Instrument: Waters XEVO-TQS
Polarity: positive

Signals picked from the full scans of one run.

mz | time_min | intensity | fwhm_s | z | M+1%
600.791 | 15.80 | 5.8e6 | 19 | - | -
602.136 | 15.80 | 5.8e6 | 19 | - | -
618.074 | 15.80 | 5.7e6 | 13 | - | -
602.520 | 15.80 | 5.6e6 | 16 | - | -
550.480 | 15.80 | 5.5e6 | 51 | - | -
618.010 | 15.80 | 5.2e6 | 19 | - | -
602.648 | 15.80 | 4.8e6 | 16 | - | -
617.946 | 15.80 | 4.7e6 | 22 | - | -
590.678 | 15.80 | 4.3e6 | 22 | - | -
552.784 | 15.80 | 4.3e6 | 22 | - | -
845.555 | 15.80 | 4.0e6 | 16 | - | -
845.171 | 15.80 | 3.7e6 | 16 | - | -
838.579 | 15.80 | 3.5e6 | 22 | - | -
838.131 | 15.80 | 3.5e6 | 32 | - | -
838.643 | 15.80 | 3.4e6 | 16 | - | -
838.323 | 15.80 | 3.3e6 | 19 | - | -
840.435 | 15.80 | 3.2e6 | 25 | - | -
845.107 | 15.80 | 3.2e6 | 16 | - | -
552.848 | 15.80 | 3.1e6 | 16 | - | -
838.259 | 15.80 | 2.9e6 | 28 | - | -
593.366 | 15.86 | 6.6e6 | 41 | - | -
616.730 | 15.86 | 6.6e6 | 13 | - | -
618.138 | 15.86 | 6.4e6 | 16 | - | -
618.458 | 15.86 | 6.2e6 | 19 | - | -
602.584 | 15.86 | 6.1e6 | 16 | - | -
593.174 | 15.86 | 6.1e6 | 32 | - | -
618.330 | 15.86 | 6.1e6 | 16 | - | -
593.238 | 15.86 | 6.0e6 | 41 | - | -
593.430 | 15.86 | 6.0e6 | 32 | - | -
593.046 | 15.86 | 5.9e6 | 35 | - | -
618.202 | 15.86 | 5.8e6 | 16 | - | -
593.494 | 15.86 | 5.7e6 | 32 | - | -
592.854 | 15.86 | 5.6e6 | 22 | - | -
618.522 | 15.86 | 5.6e6 | 16 | - | -
592.918 | 15.86 | 5.6e6 | 35 | - | -
552.720 | 15.86 | 5.5e6 | 13 | - | -
592.982 | 15.86 | 5.4e6 | 25 | - | -
845.299 | 15.86 | 5.3e6 | 13 | - | -
593.622 | 15.86 | 5.2e6 | 32 | - | -
618.650 | 15.86 | 4.4e6 | 16 | - | -
